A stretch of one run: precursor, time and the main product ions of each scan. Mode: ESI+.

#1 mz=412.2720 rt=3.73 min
<pre>
[95.0565]=32
[116.0808]=30
[120.0796]=25
[147.0475]=26
[149.0578]=29
[151.0394]=58
[151.0768]=25
[165.0611]=28
[169.0819]=28
[179.0786]=26
[181.1223]=25
[189.0469]=28
[206.0980]=25
[209.1230]=37
[217.0515]=29
[231.1331]=30
[234.1595]=25
[240.0802]=25
[255.1611]=26
[263.1285]=45
[264.1535]=32
[281.1167]=28
[303.0803]=26
[340.9343]=30
[348.1971]=29
[351.2086]=36
[354.2443]=25
[361.2158]=32
[367.2564]=25
[375.2421]=26
[377.1676]=26
[377.2564]=25
[379.1664]=25
[393.2629]=28
[395.2446]=33
[410.2508]=100
</pre>

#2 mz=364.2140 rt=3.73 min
<pre>
[106.0513]=6
[133.1041]=9
[135.1185]=5
[143.1084]=5
[157.0609]=6
[159.0780]=5
[167.0672]=5
[180.1444]=5
[181.9608]=6
[186.1387]=5
[214.1511]=5
[227.1408]=6
[228.1534]=6
[230.1428]=15
[233.1891]=9
[237.1228]=5
[242.1362]=7
[251.2016]=21
[254.1776]=7
[271.0646]=5
[277.1606]=5
[280.2340]=6
[285.2217]=7
[291.1946]=7
[294.1616]=5
[303.1876]=5
[309.0838]=5
[311.2336]=5
[326.2293]=9
[327.2339]=9
[328.2069]=6
[330.2030]=7
[346.1395]=6
[348.2115]=10
[362.1865]=8
[364.2092]=100
</pre>

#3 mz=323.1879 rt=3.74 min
<pre>
[114.0931]=16
[119.0883]=17
[123.0803]=31
[123.1187]=18
[133.1015]=27
[135.1119]=29
[145.1011]=18
[147.1199]=30
[149.1323]=30
[161.0965]=18
[163.1130]=26
[177.1232]=23
[179.1448]=17
[195.0337]=17
[206.0895]=16
[213.1609]=30
[215.1758]=37
[231.0939]=18
[231.1731]=30
[233.1888]=34
[239.1663]=17
[251.2000]=100
[254.1738]=29
[261.1538]=20
[267.1919]=22
[268.1964]=60
[278.2122]=27
[279.2146]=21
[280.2221]=23
[284.1216]=17
[285.2808]=52
[296.1873]=17
[303.0251]=18
[307.1814]=27
[308.1812]=23
[321.1666]=53
</pre>

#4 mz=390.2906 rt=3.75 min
<pre>
[93.0686]=12
[109.0622]=12
[119.0874]=8
[126.0978]=8
[147.1175]=9
[180.1338]=8
[186.1144]=8
[196.0652]=8
[196.1376]=8
[213.1154]=8
[217.1746]=10
[223.0947]=14
[225.1365]=9
[229.1035]=8
[243.2089]=13
[254.1697]=11
[259.2026]=13
[261.2201]=10
[267.1770]=8
[273.2031]=9
[277.2179]=15
[279.2312]=48
[280.2315]=12
[290.2603]=8
[297.2308]=10
[309.2644]=13
[336.2560]=35
[337.2574]=15
[352.2498]=20
[353.2511]=11
[353.9115]=10
[354.2613]=100
[355.2143]=8
[355.2678]=14
[370.1975]=13
[388.2875]=10
</pre>

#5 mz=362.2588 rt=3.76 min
<pre>
[95.0860]=9
[105.0355]=13
[113.0946]=8
[121.0967]=12
[127.1095]=20
[131.0809]=11
[135.1140]=12
[137.0962]=9
[139.1119]=14
[149.1324]=11
[151.1135]=10
[155.1078]=13
[163.0742]=23
[167.1392]=8
[181.1251]=9
[212.1294]=14
[215.1808]=21
[223.2027]=9
[226.1438]=16
[230.1388]=45
[231.1441]=11
[231.1785]=10
[233.1876]=38
[234.1938]=14
[242.1381]=11
[244.1536]=29
[250.1870]=8
[251.2014]=86
[252.2064]=45
[269.2097]=21
[308.2237]=24
[309.2278]=21
[310.2339]=10
[325.2004]=9
[326.2328]=100
[327.2360]=38
</pre>

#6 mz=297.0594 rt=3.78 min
<pre>
[113.0612]=25
[115.0550]=25
[124.0487]=27
[132.0501]=24
[139.0820]=26
[139.1500]=26
[146.9897]=26
[155.1012]=25
[158.9790]=71
[160.9748]=58
[168.0581]=26
[173.0935]=24
[176.0364]=26
[178.1195]=26
[186.0900]=34
[189.0743]=24
[191.1039]=24
[197.0519]=24
[199.1085]=25
[199.1478]=25
[200.9865]=61
[209.1191]=33
[211.0068]=45
[211.0799]=27
[212.0110]=28
[229.0222]=24
[231.1785]=25
[239.2421]=43
[250.0927]=25
[255.0137]=60
[257.2462]=100
[258.2518]=35
[263.1584]=60
[279.2433]=25
[289.2788]=29
[295.0969]=26
</pre>

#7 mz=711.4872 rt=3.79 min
<pre>
[92.0567]=6
[136.1249]=5
[155.0789]=6
[163.0800]=5
[191.1055]=6
[239.0741]=7
[242.1178]=5
[281.1635]=8
[283.1707]=5
[291.1932]=13
[308.2282]=6
[322.2268]=8
[328.2648]=5
[344.1874]=5
[346.2523]=6
[348.2260]=8
[351.2051]=6
[356.2117]=6
[357.9700]=8
[358.2183]=6
[366.2240]=100
[366.8833]=7
[367.1744]=8
[367.2274]=30
[368.2416]=57
[369.2468]=8
[370.2097]=5
[370.2479]=5
[371.1378]=6
[386.2022]=5
[390.1742]=6
[406.2052]=6
[407.1955]=6
[496.4761]=6
[678.7512]=6
[692.1387]=6
</pre>

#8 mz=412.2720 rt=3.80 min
<pre>
[99.0817]=3
[107.0879]=2
[119.0861]=3
[121.0665]=3
[124.9916]=3
[142.0118]=2
[147.0934]=3
[157.0909]=2
[159.0406]=3
[171.1121]=4
[177.0968]=3
[180.0698]=2
[183.1429]=3
[200.0973]=2
[217.0831]=4
[227.1906]=3
[233.0839]=3
[237.1475]=3
[253.1487]=3
[255.0534]=3
[272.1166]=3
[291.1892]=4
[298.2062]=3
[311.1883]=2
[317.3101]=2
[318.1535]=4
[336.2556]=2
[354.1174]=3
[354.1648]=3
[359.2050]=3
[368.1526]=3
[368.1908]=3
[382.1831]=3
[391.2393]=3
[410.2507]=16
[412.2681]=100
</pre>

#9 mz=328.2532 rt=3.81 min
<pre>
[91.0523]=8
[95.0829]=7
[109.1008]=11
[116.0648]=7
[123.1155]=7
[131.0858]=7
[135.1182]=17
[159.1223]=7
[177.1259]=8
[184.1317]=7
[185.1182]=7
[186.1200]=16
[197.1190]=10
[198.1086]=7
[205.1950]=11
[209.0945]=7
[209.1180]=7
[214.1474]=7
[215.1808]=18
[233.1899]=35
[234.1940]=8
[235.2081]=13
[240.1565]=12
[251.2007]=100
[252.0522]=7
[252.2036]=49
[267.2796]=7
[269.2138]=13
[280.2268]=8
[285.2775]=13
[308.2232]=19
[309.2281]=15
[310.2349]=8
[311.2326]=9
[326.2029]=15
[326.2272]=40
</pre>

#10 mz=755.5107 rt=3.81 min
<pre>
[219.1186]=3
[235.1311]=3
[245.1747]=3
[267.1511]=3
[269.0653]=3
[292.1730]=3
[327.2150]=3
[328.2469]=3
[337.1348]=3
[348.2048]=4
[350.2469]=4
[355.2481]=3
[364.2084]=12
[365.2119]=3
[366.2241]=44
[367.2291]=11
[368.2381]=4
[391.2879]=4
[396.2357]=4
[397.2303]=3
[399.0763]=3
[410.2515]=3
[411.1932]=4
[411.2485]=3
[412.2678]=100
[413.2701]=27
[414.2642]=3
[415.2782]=3
[469.9507]=3
[495.7678]=3
[503.2237]=3
[629.3335]=3
[651.8876]=3
[658.1602]=3
[697.2166]=3
[753.4211]=3
</pre>

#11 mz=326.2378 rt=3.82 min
<pre>
[91.0561]=7
[93.0686]=14
[95.0845]=5
[99.0830]=5
[107.0846]=7
[109.1028]=17
[121.1034]=7
[135.1153]=21
[137.1304]=5
[139.1123]=6
[147.1150]=6
[153.0948]=7
[157.0842]=5
[161.1309]=5
[163.1513]=6
[179.1506]=4
[191.1825]=7
[205.1960]=32
[206.1985]=9
[215.1765]=17
[216.1873]=8
[233.1889]=41
[234.1964]=7
[235.2062]=7
[240.1205]=5
[251.2014]=100
[252.2052]=19
[269.2117]=13
[280.2269]=22
[281.2292]=5
[285.2771]=17
[303.2843]=7
[306.2037]=6
[307.1887]=14
[308.2262]=14
[309.2260]=8
</pre>

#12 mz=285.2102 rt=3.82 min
<pre>
[95.0853]=8
[101.0965]=6
[111.0787]=6
[113.0956]=17
[119.0859]=9
[121.0692]=8
[121.1028]=9
[123.0814]=10
[123.1172]=6
[124.0820]=6
[135.1170]=9
[139.1141]=11
[149.0943]=11
[153.1292]=8
[163.1169]=11
[173.1347]=9
[175.1496]=8
[181.1207]=9
[187.1147]=6
[189.1264]=6
[203.1819]=9
[209.1549]=6
[211.1349]=9
[213.1561]=6
[221.1972]=7
[231.1777]=16
[239.2058]=6
[243.2339]=10
[247.1687]=12
[249.1846]=45
[249.2258]=6
[250.1857]=15
[251.1979]=8
[265.1812]=19
[267.1960]=100
[268.1976]=37
</pre>

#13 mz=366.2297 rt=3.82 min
<pre>
[100.0498]=5
[121.1015]=4
[145.0967]=3
[167.1393]=5
[191.1468]=4
[195.0949]=8
[215.1811]=5
[229.1276]=4
[243.0924]=5
[251.1976]=4
[265.1467]=3
[267.1381]=4
[268.1367]=5
[268.1944]=3
[271.0550]=4
[273.1856]=4
[281.1536]=4
[291.1931]=5
[292.1569]=4
[294.2180]=4
[305.1678]=4
[308.2210]=4
[330.2047]=4
[331.1963]=4
[331.2470]=5
[341.1549]=10
[347.1949]=3
[348.2144]=10
[349.2198]=3
[350.2014]=4
[350.2355]=3
[355.8442]=4
[364.1505]=5
[364.2086]=100
</pre>

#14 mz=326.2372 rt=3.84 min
<pre>
[93.0692]=10
[99.0805]=8
[109.1005]=17
[113.1014]=7
[121.1010]=15
[122.1012]=6
[135.1170]=17
[139.1135]=15
[149.1343]=9
[151.1496]=11
[153.1294]=11
[157.0843]=7
[163.1109]=12
[168.0994]=8
[171.1496]=8
[175.1478]=7
[195.1355]=7
[205.1943]=35
[206.2001]=11
[210.1524]=8
[214.1073]=8
[215.1791]=21
[216.1817]=8
[233.1888]=44
[234.1897]=10
[251.2020]=100
[252.2035]=25
[269.2095]=9
[280.2245]=18
[285.2764]=24
[291.1891]=8
[303.2880]=11
[307.1877]=11
[308.2240]=17
[324.1916]=14
[326.2339]=36
</pre>

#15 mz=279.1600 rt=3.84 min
<pre>
[96.0867]=3
[112.9260]=3
[120.0536]=3
[123.1182]=3
[135.1201]=3
[142.0900]=3
[142.1208]=3
[150.0012]=4
[164.1444]=3
[183.0218]=3
[207.1384]=3
[211.0597]=4
[218.0808]=3
[223.1304]=3
[224.1711]=3
[268.1659]=4
[273.1342]=3
[277.1416]=6
[277.1718]=6
[279.1571]=100
</pre>

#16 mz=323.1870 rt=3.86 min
<pre>
[91.0548]=1
[93.0704]=1
[109.1003]=2
[128.1114]=1
[138.0896]=1
[141.0915]=1
[147.1126]=1
[158.0841]=1
[165.0228]=1
[173.1319]=1
[179.1717]=1
[182.1163]=1
[191.1823]=1
[192.1429]=1
[195.1613]=1
[196.9764]=1
[201.1418]=2
[201.1841]=1
[203.1771]=1
[209.0914]=1
[215.1825]=1
[229.1635]=1
[233.1903]=3
[242.1362]=1
[249.1865]=2
[251.2000]=15
[268.2013]=1
[269.2149]=2
[278.2042]=1
[280.2248]=3
[285.2753]=3
[303.2925]=2
[307.1931]=1
[308.2167]=1
[321.2042]=1
[323.1828]=100
</pre>

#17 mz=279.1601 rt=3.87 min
<pre>
[109.1031]=3
[119.0904]=3
[120.0821]=3
[126.0942]=3
[135.1140]=3
[154.9155]=3
[165.1267]=5
[169.0880]=3
[179.0599]=3
[181.1287]=4
[190.1172]=3
[203.1516]=2
[264.1987]=3
[265.1788]=3
[277.1672]=5
[279.1561]=100
</pre>

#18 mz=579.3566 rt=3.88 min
<pre>
[129.0651]=3
[149.0553]=4
[164.1047]=4
[179.0679]=3
[193.1170]=3
[203.1346]=3
[223.0649]=4
[229.0702]=3
[237.0983]=3
[254.1681]=3
[255.0898]=4
[267.1086]=4
[277.1474]=3
[277.1871]=4
[279.1563]=71
[280.1566]=11
[281.1736]=7
[282.1143]=3
[321.2103]=5
[323.1817]=100
[324.1827]=10
[325.1887]=5
[339.1400]=4
[342.1542]=3
[344.1798]=3
[354.1156]=4
[357.1540]=3
[359.2197]=3
[381.2094]=3
[397.8298]=4
[407.1351]=4
[449.2415]=3
[560.7894]=3
[576.1760]=4
[577.3304]=7
[579.3480]=7
</pre>

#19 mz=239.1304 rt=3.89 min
<pre>
[105.0330]=58
[107.0816]=6
[109.0657]=6
[110.0626]=7
[110.1085]=7
[111.0797]=12
[112.1161]=7
[116.0594]=6
[121.1012]=6
[123.0444]=6
[123.1186]=7
[125.0604]=7
[125.0948]=6
[127.0762]=6
[135.0784]=6
[135.1181]=6
[137.1008]=7
[142.0520]=7
[143.0870]=6
[148.1562]=6
[149.0918]=8
[149.1308]=6
[163.0754]=100
[164.0778]=9
[169.1578]=6
[175.1071]=6
[175.1485]=7
[177.1624]=7
[198.2173]=6
[203.1063]=6
[204.1532]=7
[205.1571]=11
[206.1624]=7
[221.1523]=26
[223.1666]=8
[237.1827]=6
</pre>

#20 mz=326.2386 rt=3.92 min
<pre>
[93.0743]=5
[95.0913]=5
[107.0866]=10
[109.1016]=14
[121.0983]=8
[123.1172]=7
[131.0860]=6
[133.1028]=8
[147.1182]=13
[149.1329]=11
[151.0426]=5
[153.1291]=9
[159.1185]=8
[163.1093]=8
[167.1467]=9
[205.1940]=7
[206.1978]=11
[215.1756]=9
[223.2029]=6
[225.1483]=7
[233.1898]=29
[234.1967]=9
[242.1717]=12
[251.2001]=100
[252.2022]=27
[265.1431]=5
[269.2104]=11
[280.2246]=10
[285.2779]=21
[286.2752]=6
[303.2905]=6
[306.2081]=6
[307.1895]=6
[308.2231]=12
[310.2366]=10
[324.1789]=6
</pre>

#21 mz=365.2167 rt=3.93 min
<pre>
[95.0487]=15
[98.9708]=15
[114.0569]=13
[127.0716]=15
[133.1007]=14
[143.0798]=13
[148.1078]=17
[162.1494]=17
[163.0722]=17
[165.0866]=21
[169.1189]=14
[188.0695]=18
[195.1094]=19
[197.1183]=13
[211.0942]=13
[221.1153]=13
[232.0740]=14
[234.0803]=15
[240.1633]=14
[246.1310]=17
[252.0867]=13
[253.1959]=13
[267.1183]=17
[275.0891]=15
[280.1518]=13
[289.1433]=15
[293.2042]=13
[323.1479]=13
[330.1945]=13
[348.2179]=13
[350.1809]=13
[350.2293]=13
[359.1744]=15
[363.1714]=33
[363.2222]=19
[365.2129]=100
</pre>

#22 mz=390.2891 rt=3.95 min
<pre>
[91.0548]=11
[93.0698]=9
[105.0677]=6
[109.1000]=10
[113.0950]=6
[119.0817]=7
[121.1042]=6
[123.0432]=6
[123.0794]=6
[131.0900]=7
[161.1308]=10
[166.1639]=7
[167.1443]=6
[183.1185]=6
[195.1086]=6
[197.1383]=6
[213.1646]=7
[243.2128]=7
[253.1169]=6
[261.2193]=39
[262.1314]=6
[262.2270]=10
[277.2145]=11
[279.2322]=52
[280.2323]=20
[308.2562]=10
[309.1502]=6
[336.2521]=69
[337.2602]=14
[344.1429]=7
[352.2509]=9
[354.2630]=100
[355.2702]=26
[356.2766]=10
[372.2722]=9
[373.2028]=7
</pre>

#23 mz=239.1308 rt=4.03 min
<pre>
[85.8695]=4
[95.0895]=4
[100.0498]=3
[105.0333]=36
[106.0371]=14
[107.0817]=3
[109.1011]=4
[111.0745]=4
[117.0911]=3
[123.0456]=4
[123.1161]=3
[135.0428]=5
[163.0751]=100
[164.0758]=15
[165.0778]=4
[165.1277]=7
[166.1307]=4
[167.1085]=5
[169.0597]=3
[177.1762]=4
[194.0272]=4
[197.1142]=4
[214.0830]=5
[217.0956]=4
[220.2118]=3
[222.1396]=3
</pre>

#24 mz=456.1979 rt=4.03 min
<pre>
[110.0710]=43
[127.1099]=50
[157.0934]=43
[199.0665]=50
[239.1295]=41
[251.1724]=50
[255.0597]=48
[272.0969]=41
[277.1570]=41
[286.0586]=46
[286.1628]=41
[305.1504]=46
[309.2274]=46
[313.1871]=46
[322.1270]=46
[327.1815]=52
[333.7048]=43
[358.2221]=50
[367.2719]=43
[384.2474]=54
[389.2716]=59
[415.9966]=43
[418.2177]=41
[419.2103]=41
[425.1581]=43
[429.0873]=39
[438.1028]=43
[438.2984]=41
[439.2104]=52
[440.3194]=54
[441.2961]=48
[453.0932]=46
[453.2068]=100
[453.6647]=59
[454.0798]=46
[454.2092]=72
</pre>

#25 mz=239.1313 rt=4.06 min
<pre>
[105.0343]=41
[106.0372]=4
[117.0936]=3
[163.0757]=100
[164.0785]=11
</pre>

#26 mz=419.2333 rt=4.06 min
<pre>
[103.0489]=6
[107.0508]=5
[107.1063]=5
[141.1294]=6
[157.0863]=6
[165.1021]=5
[171.1011]=10
[189.1116]=6
[195.1420]=5
[203.1206]=5
[209.0800]=6
[211.1348]=5
[213.1133]=28
[215.1169]=5
[227.1264]=60
[231.1238]=35
[232.0802]=5
[245.1353]=31
[246.1357]=8
[282.1445]=6
[303.1670]=5
[317.0409]=6
[317.1860]=6
[381.2368]=6
[383.2051]=21
[383.2814]=6
[384.2083]=9
[387.1405]=9
[387.2350]=9
[389.0479]=6
[401.2171]=100
[402.2198]=29
[403.2334]=6
[404.2171]=9
[405.2440]=7
[419.2382]=10
</pre>

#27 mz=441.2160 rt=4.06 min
<pre>
[123.9867]=53
[132.1050]=65
[137.0217]=57
[145.0677]=47
[162.0685]=53
[179.0441]=47
[184.0642]=47
[199.0660]=50
[219.1392]=47
[240.1605]=57
[249.1817]=50
[287.1187]=57
[290.2177]=50
[305.1121]=50
[309.2009]=38
[313.0674]=47
[314.1483]=60
[352.1255]=45
[356.1705]=57
[361.1157]=40
[369.2444]=53
[375.2127]=47
[382.1927]=40
[383.1875]=40
[387.1523]=62
[391.2463]=40
[395.1342]=47
[400.2368]=50
[403.2095]=70
[409.2562]=47
[420.2203]=50
[425.3225]=43
[439.2224]=100
</pre>

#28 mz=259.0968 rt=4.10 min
<pre>
[105.0362]=23
[107.0840]=22
[121.1036]=20
[125.0627]=20
[125.1318]=18
[127.1120]=19
[133.1054]=23
[139.0726]=21
[144.0016]=18
[145.0269]=21
[149.0933]=18
[164.0818]=21
[165.1633]=25
[167.1469]=19
[181.1625]=25
[189.1632]=14
[194.0326]=20
[203.2112]=20
[207.1738]=13
[209.1604]=19
[221.1545]=38
[223.1675]=28
[227.1305]=18
[257.2408]=13
[259.0937]=100
</pre>

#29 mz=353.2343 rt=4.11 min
<pre>
[97.9903]=5
[109.1011]=7
[110.1043]=5
[117.0662]=5
[135.1154]=5
[151.1086]=5
[151.1506]=6
[159.1182]=6
[163.1485]=5
[169.1242]=5
[169.1578]=4
[209.1605]=5
[210.1479]=5
[214.1062]=5
[214.1440]=6
[221.1539]=5
[225.1156]=4
[233.2356]=5
[243.2122]=9
[252.1560]=5
[261.0446]=5
[261.2213]=12
[262.2345]=8
[277.2132]=8
[278.2199]=5
[282.2179]=5
[293.0988]=5
[295.1275]=5
[296.1804]=5
[297.0913]=4
[301.1866]=4
[309.1573]=5
[333.2036]=4
[336.2532]=7
[351.2081]=21
[353.2297]=100
</pre>

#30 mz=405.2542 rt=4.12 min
<pre>
[93.0724]=5
[97.1020]=6
[105.0716]=4
[107.0846]=6
[111.0786]=4
[118.0534]=4
[121.0664]=4
[135.0830]=4
[136.0414]=4
[139.1078]=4
[143.1013]=4
[145.1060]=4
[150.0279]=4
[167.1084]=4
[171.1046]=8
[179.1265]=4
[189.1121]=20
[190.1091]=6
[217.1426]=19
[218.1447]=5
[227.1282]=30
[245.1389]=28
[246.1427]=11
[291.1992]=4
[293.2122]=5
[313.1966]=5
[364.1655]=4
[369.2274]=25
[370.2323]=12
[379.1782]=4
[380.0265]=4
[385.2331]=6
[387.2372]=100
[387.2955]=4
[388.2413]=23
[389.2355]=9
</pre>

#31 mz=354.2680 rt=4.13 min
<pre>
[95.0857]=22
[110.0689]=21
[121.1017]=24
[123.1147]=21
[131.0900]=25
[133.1019]=31
[135.1146]=23
[147.1168]=31
[151.1502]=22
[158.0898]=23
[159.1132]=25
[164.1506]=21
[172.0950]=24
[175.1180]=23
[175.1601]=21
[189.1290]=25
[195.1378]=31
[241.1937]=21
[242.1766]=37
[243.2086]=59
[244.2056]=22
[254.1746]=24
[261.2192]=76
[262.2252]=28
[278.2199]=24
[279.2295]=62
[280.2311]=22
[290.2535]=26
[293.2097]=21
[294.2061]=21
[296.1141]=23
[297.1393]=23
[336.2538]=100
[337.2570]=49
[339.2480]=24
[352.2292]=23
</pre>

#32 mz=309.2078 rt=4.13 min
<pre>
[105.0362]=21
[119.0867]=19
[123.1138]=21
[125.0583]=21
[126.0965]=18
[130.0360]=19
[131.0832]=21
[136.1249]=22
[137.1102]=22
[142.0970]=18
[149.0955]=19
[171.1029]=17
[175.1127]=19
[181.1224]=22
[189.1263]=20
[201.1589]=18
[209.1232]=19
[212.1529]=22
[219.2157]=19
[223.1393]=19
[244.1701]=21
[245.0719]=23
[249.1463]=27
[250.1399]=23
[250.1650]=24
[251.1982]=29
[257.1947]=19
[263.0852]=21
[263.9792]=18
[289.1780]=21
[291.1714]=65
[291.1959]=38
[292.1628]=19
[293.2198]=20
[307.1908]=100
</pre>

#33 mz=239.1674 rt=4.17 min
<pre>
[91.0544]=3
[95.0856]=3
[97.0629]=4
[105.0328]=3
[109.1031]=3
[111.0460]=2
[113.0591]=3
[116.0787]=3
[119.0864]=3
[123.0810]=8
[124.0847]=3
[131.0877]=2
[139.1476]=3
[143.0863]=3
[147.0779]=4
[161.1292]=3
[163.0767]=14
[163.1159]=3
[164.0845]=7
[166.0819]=3
[175.1459]=12
[183.1374]=2
[185.1333]=8
[193.1588]=5
[195.1808]=3
[197.0379]=2
[203.1463]=6
[204.1433]=3
[219.0684]=3
[220.1409]=3
[221.1183]=7
[221.1537]=100
[221.1908]=3
[222.1217]=3
[222.1547]=26
[230.1126]=3
</pre>

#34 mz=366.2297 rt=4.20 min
<pre>
[98.0709]=4
[117.0919]=3
[123.0850]=4
[141.1080]=3
[155.0912]=3
[187.1137]=3
[194.1156]=3
[201.0798]=3
[201.9971]=3
[211.1635]=3
[233.1869]=3
[252.1624]=3
[261.1151]=4
[277.2102]=3
[291.1886]=2
[293.2113]=3
[299.1232]=3
[304.1888]=3
[309.0977]=3
[309.1641]=3
[364.2139]=6
[366.2245]=100
</pre>

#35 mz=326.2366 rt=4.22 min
<pre>
[79.9578]=6
[91.0550]=9
[99.0814]=11
[109.1019]=13
[113.0964]=9
[121.0990]=7
[135.1157]=12
[137.1241]=5
[139.0762]=6
[141.0912]=10
[149.1311]=13
[153.1264]=9
[155.1146]=6
[156.1080]=6
[163.1053]=7
[164.9769]=6
[181.1244]=9
[189.0934]=6
[191.1803]=9
[205.1973]=8
[215.1758]=10
[217.1951]=9
[233.1904]=21
[239.2831]=6
[249.2507]=6
[251.2008]=100
[252.2023]=13
[269.2107]=16
[271.2310]=10
[280.1010]=6
[280.2266]=17
[285.2777]=33
[308.2230]=16
[324.1388]=6
[324.1937]=7
[326.2319]=60
</pre>

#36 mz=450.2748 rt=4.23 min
<pre>
[97.1051]=7
[123.0432]=5
[125.0950]=5
[126.1009]=4
[131.0877]=4
[133.0847]=5
[171.1016]=7
[189.0497]=8
[189.1098]=9
[209.1145]=5
[222.0862]=4
[227.1268]=51
[228.1355]=9
[233.0777]=5
[234.0500]=6
[235.0914]=9
[239.1232]=11
[245.1391]=100
[246.1414]=15
[263.1205]=5
[263.1657]=5
[268.1039]=6
[270.0966]=5
[289.0894]=5
[322.1482]=5
[333.1666]=7
[369.1945]=5
[397.2278]=30
[398.2317]=14
[398.9410]=5
[399.2270]=5
[415.2320]=64
[416.2332]=22
[417.2429]=9
[433.2413]=7
[450.2776]=7
</pre>

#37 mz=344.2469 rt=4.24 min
<pre>
[91.0517]=13
[93.0676]=17
[95.0848]=15
[105.0331]=14
[113.0967]=32
[123.0776]=16
[123.1124]=13
[125.0940]=17
[131.0855]=16
[135.1152]=28
[145.1013]=17
[155.1026]=22
[163.0752]=15
[165.1246]=14
[171.1009]=28
[181.1224]=16
[205.1954]=30
[215.1769]=37
[216.1826]=15
[233.1889]=57
[245.1559]=14
[249.1826]=22
[251.1999]=100
[252.1544]=17
[252.2056]=20
[253.2140]=13
[271.2268]=13
[280.2325]=20
[292.1024]=12
[306.2021]=14
[308.2189]=39
[309.2297]=17
[311.2443]=16
[324.2174]=18
[326.2350]=54
[328.2442]=22
</pre>

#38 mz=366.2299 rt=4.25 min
<pre>
[98.9748]=4
[126.0764]=4
[133.0573]=3
[151.0402]=3
[153.0768]=4
[205.0947]=4
[211.0510]=3
[217.1161]=3
[223.1245]=3
[245.1061]=5
[251.0809]=3
[271.1531]=3
[291.1857]=3
[310.1824]=5
[317.8485]=3
[320.1033]=4
[364.2075]=9
[366.2259]=100
</pre>

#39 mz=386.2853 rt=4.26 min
<pre>
[101.0618]=8
[109.0755]=17
[119.0883]=11
[120.0601]=7
[133.1009]=6
[149.0627]=6
[149.1817]=6
[167.0159]=6
[176.1192]=6
[180.0911]=6
[182.0910]=18
[183.0956]=10
[189.1345]=6
[218.1015]=6
[223.1334]=8
[239.1387]=6
[244.1888]=8
[256.1526]=7
[261.2182]=6
[277.2160]=22
[313.2560]=7
[314.2646]=7
[318.2456]=6
[327.1886]=8
[333.2110]=7
[334.2351]=9
[335.2537]=6
[340.2744]=8
[344.1911]=6
[352.2447]=28
[353.2525]=13
[354.2669]=6
[359.1371]=6
[367.1957]=7
[384.2485]=7
[386.2800]=100
</pre>

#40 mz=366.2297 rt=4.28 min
<pre>
[125.0627]=4
[128.9680]=4
[138.9601]=4
[169.0363]=4
[183.1078]=4
[191.1384]=3
[195.1378]=3
[196.1013]=3
[196.8621]=3
[203.0610]=3
[221.0770]=3
[243.0894]=3
[252.1183]=3
[269.1140]=4
[271.1301]=3
[291.2026]=4
[307.1714]=4
[349.1178]=3
[349.2537]=4
[350.2393]=3
[359.2444]=4
[364.2091]=28
[366.2264]=100
</pre>

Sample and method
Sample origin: Homo sapiens
Acquired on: maXis
Run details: material: skin swab
Dataset: Topobiographical molecular analysis of human skin
Repository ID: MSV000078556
